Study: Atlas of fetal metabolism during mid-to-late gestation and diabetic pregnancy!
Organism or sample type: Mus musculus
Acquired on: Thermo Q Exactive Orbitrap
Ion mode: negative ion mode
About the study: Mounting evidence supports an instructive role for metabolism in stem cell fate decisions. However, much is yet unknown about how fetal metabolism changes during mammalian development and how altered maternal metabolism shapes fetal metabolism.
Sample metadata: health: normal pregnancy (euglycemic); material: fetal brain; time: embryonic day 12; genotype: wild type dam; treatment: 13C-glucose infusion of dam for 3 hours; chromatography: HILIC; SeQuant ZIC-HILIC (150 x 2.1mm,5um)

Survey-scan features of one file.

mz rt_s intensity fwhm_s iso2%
378.872 1072 2.5e4 27 -
368.867 1072 2.5e4 21 -
318.887 1072 2.2e4 17 -
417.974 1072 2.1e4 34 -
184.894 1072 1.9e4 55 -
330.879 1072 1.8e4 17 -
238.912 1072 1.7e4 17 -
406.879 1072 1.4e4 21 -
332.899 1076 6.2e4 44 -
291.894 1076 6.0e4 20 -
303.901 1076 5.4e4 21 -
311.890 1076 5.3e4 17 -
250.920 1076 4.9e4 17 -
306.920 1076 3.8e4 44 -
418.865 1076 3.1e4 34 -
421.849 1076 3.1e4 14 -
434.840 1076 3.0e4 31 -
239.928 1076 2.9e4 17 -
283.905 1076 2.8e4 14 -
371.868 1076 2.7e4 17 -
320.902 1076 2.5e4 17 -
436.842 1076 2.4e4 17 -
474.829 1076 2.2e4 14 -
258.908 1076 1.8e4 24 -
454.837 1076 1.8e4 38 -
540.817 1076 1.7e4 17 -
483.945 1076 1.5e4 21 -
193.106 1076 1.4e4 452 -
143.011 1076 1.3e4 495 -
120.971 1079 1.8e5 494 -
372.892 1079 7.6e4 37 -
438.863 1079 6.8e4 21 -
344.875 1079 6.6e4 21 -
450.840 1079 6.5e4 20 -
336.887 1079 5.8e4 17 -
356.884 1079 5.8e4 27 -
364.871 1079 5.7e4 21 -
373.884 1079 5.3e4 24 -
397.857 1079 5.2e4 24 -
409.865 1079 4.7e4 27 -
417.854 1079 4.1e4 20 -
478.856 1079 4.0e4 20 -
442.850 1079 3.9e4 27 -
503.822 1079 3.9e4 17 -
389.869 1079 3.7e4 17 -
313.901 1079 2.8e4 14 -
513.820 1079 2.6e4 13 -
370.871 1079 2.5e4 21 -
576.800 1079 2.4e4 23 -
406.868 1079 2.4e4 21 -
210.079 1079 1.9e4 21 -
432.856 1079 1.7e4 31 -
524.828 1079 1.5e4 14 -
589.908 1079 1.3e4 14 -
173.080 1079 1.2e4 292 -
505.832 1083 6.0e4 20 -
462.847 1083 5.0e4 20 -
515.828 1083 4.7e4 27 -
419.865 1083 4.6e4 27 -
100.978 1083 4.6e4 44 -
366.884 1083 4.4e4 31 -
399.868 1083 4.3e4 27 -
452.850 1083 4.2e4 27 -
548.814 1083 3.7e4 17 -
101.979 1083 3.6e4 38 -
333.897 1083 3.6e4 20 -
386.879 1083 3.5e4 31 -
523.817 1083 3.3e4 17 -
556.803 1083 3.0e4 17 -
568.810 1083 2.7e4 20 -
346.887 1083 2.6e4 14 -
439.861 1083 2.5e4 17 -
621.792 1083 2.5e4 13 -
735.747 1083 2.2e4 20 -
185.080 1083 1.6e4 528 -
100.994 1086 1.2e5 17 -
538.818 1086 4.8e4 20 -
495.833 1086 4.5e4 31 -
558.814 1086 4.0e4 31 -
485.836 1086 4.0e4 13 -
644.782 1086 3.5e4 20 -
788.731 1086 2.6e4 20 -
591.800 1086 2.6e4 24 -
697.764 1086 2.5e4 14 -
864.711 1086 1.8e4 24 -
546.822 1090 2.0e5 34 -
654.784 1090 1.6e5 31 -
314.899 1090 8.7e4 34 -
877.703 1090 8.5e4 24 -
754.079 1090 7.8e4 20 -
707.766 1090 7.4e4 27 -
749.757 1090 7.0e4 24 -
760.748 1090 6.5e4 24 -
813.729 1090 5.3e4 27 -
652.786 1090 4.4e4 34 -
560.313 1090 4.2e4 27 -
873.374 1090 3.7e4 20 -
855.722 1090 3.6e4 20 -
758.749 1090 3.1e4 31 -
611.796 1090 2.7e4 17 -
732.757 1090 2.1e4 13 -
685.771 1093 2.1e5 27 -
100.973 1093 1.9e5 13 -
632.788 1093 1.8e5 31 -
738.753 1093 1.5e5 27 -
100.957 1093 1.5e5 13 -
791.735 1093 1.3e5 24 -
100.996 1093 1.1e5 37 -
844.718 1093 1.0e5 24 -
182.935 1093 1.0e5 117 -
453.848 1093 1.0e5 31 -
802.736 1093 9.7e4 24 -
696.773 1093 9.2e4 20 -
601.802 1093 9.0e4 27 -
401.368 1093 8.7e4 34 -
767.410 1093 8.6e4 17 -
897.701 1093 8.0e4 24 -
122.982 1093 7.7e4 27 -
789.401 1093 7.4e4 24 -
838.052 1093 7.3e4 17 -
732.089 1093 7.0e4 21 -
719.259 1093 5.8e4 20 -
860.043 1093 5.7e4 20 -
686.273 1093 5.1e4 24 -
100.969 1093 4.8e4 31 -
666.278 1093 4.7e4 27 -
580.309 1093 4.6e4 20 -
188.969 1093 4.2e4 24 -
166.963 1093 4.1e4 24 -
895.363 1093 4.1e4 17 -
633.291 1093 3.5e4 17 -
739.256 1093 3.2e4 17 -
241.216 1093 2.6e4 17 -
772.241 1093 2.5e4 13 -
825.223 1093 2.4e4 17 -
91.637 1093 2.4e4 24 -
970.676 1093 2.4e4 21 -
803.728 1093 2.1e4 20 -
944.016 1093 1.9e4 13 -
484.848 1096 1.6e5 34 -
182.987 1096 1.5e5 48 -
771.739 1096 1.5e5 24 -
100.987 1096 1.3e5 34 -
188.909 1096 1.2e5 24 -
122.971 1096 1.1e5 31 -
908.702 1096 1.0e5 27 -
188.928 1096 9.7e4 17 -
683.436 1096 9.3e4 21 -
368.382 1096 7.3e4 31 -
160.963 1096 7.0e4 41 -
166.932 1096 7.0e4 24 -
184.938 1096 5.6e4 24 -
140.958 1096 5.6e4 24 -
122.972 1096 5.2e4 20 -
183.024 1096 5.2e4 27 -
613.295 1096 4.7e4 27 -
168.971 1096 4.3e4 24 -
950.682 1096 4.3e4 17 -
84.989 1096 4.1e4 44 -
162.936 1096 3.9e4 17 -
886.721 1096 3.6e4 17 -
389.875 1096 3.6e4 17 -
131.966 1096 3.5e4 20 -
769.767 1096 3.4e4 17 -
537.829 1096 3.2e4 20 -
99.005 1096 3.1e4 38 -
724.770 1096 3.1e4 14 -
144.954 1096 3.0e4 41 -
919.691 1096 2.7e4 21 -
789.734 1096 2.6e4 20 -
359.890 1096 2.5e4 34 -
716.753 1096 2.4e4 27 -
674.794 1096 2.3e4 17 -
621.813 1096 2.2e4 13 -
472.848 1096 2.1e4 27 -
704.103 1096 2.1e4 13 -
163.014 1096 2.1e4 17 -
268.923 1100 2.0e5 24 -
378.884 1100 1.8e5 24 -
237.931 1100 1.6e5 27 -
187.954 1100 1.6e5 24 -
356.902 1100 1.3e5 20 -
246.941 1100 1.3e5 20 -
266.928 1100 1.1e5 51 -
147.961 1100 1.1e5 24 -
165.972 1100 1.1e5 24 -
182.954 1100 9.8e4 144 -
348.386 1100 9.5e4 34 -
526.825 1100 8.8e4 27 -
124.000 1100 8.6e4 31 -
253.926 1100 7.9e4 24 -
343.895 1100 6.9e4 31 -
643.793 1100 6.8e4 20 -
983.667 1100 6.8e4 24 -
143.031 1100 6.4e4 34 -
866.712 1100 6.2e4 24 -
164.976 1100 5.3e4 27 -
99.041 1100 5.2e4 34 -
140.932 1100 5.0e4 27 -
81.989 1100 5.0e4 34 -
